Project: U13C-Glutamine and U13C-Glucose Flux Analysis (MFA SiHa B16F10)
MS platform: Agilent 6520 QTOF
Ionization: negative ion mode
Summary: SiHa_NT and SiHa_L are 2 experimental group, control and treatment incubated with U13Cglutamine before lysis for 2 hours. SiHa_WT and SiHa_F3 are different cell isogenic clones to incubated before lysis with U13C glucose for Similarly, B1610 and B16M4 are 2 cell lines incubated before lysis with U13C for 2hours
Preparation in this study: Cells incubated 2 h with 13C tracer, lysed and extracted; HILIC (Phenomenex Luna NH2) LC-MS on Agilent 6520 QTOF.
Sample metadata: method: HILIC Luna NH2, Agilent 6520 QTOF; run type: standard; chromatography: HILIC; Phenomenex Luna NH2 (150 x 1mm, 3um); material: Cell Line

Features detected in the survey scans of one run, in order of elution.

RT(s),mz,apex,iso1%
224,227.895,1.3e3,-
224,515.323,1.2e3,-
225,325.172,1.4e3,-
226,330.998,1.7e3,-
226,285.049,1.4e3,-
227,570.224,1.2e3,-
228,485.261,2.7e3,-
228,513.304,2.0e3,-
228,242.105,1.3e3,-
229,363.824,1.7e3,-
229,541.328,1.3e3,53
231,408.282,1.5e3,-
231,546.236,1.4e3,-
231,855.985,1.2e3,-
232,311.297,2.3e3,-
232,449.290,1.5e3,-
232,546.228,1.4e3,-
233,149.919,2.3e3,-
233,313.183,1.9e3,-
233,623.207,1.5e3,-
233,583.329,1.3e3,-
233,256.962,1.3e3,-
234,267.146,1.3e3,-
235,331.854,1.4e3,-
235,540.345,1.2e3,-
235,423.274,1.1e3,-
235,557.237,1.1e3,-
236,866.006,2.1e3,-
236,336.899,2.0e3,-
237,649.222,1.2e3,-
237,335.061,1.1e3,-
238,485.263,2.7e3,-
238,514.327,2.1e3,-
238,404.982,1.9e3,-
239,271.887,3.0e3,-
239,486.259,1.3e3,-
240,473.292,1.4e3,-
241,233.925,2.5e3,-
241,585.342,2.1e3,-
241,525.297,1.7e3,-
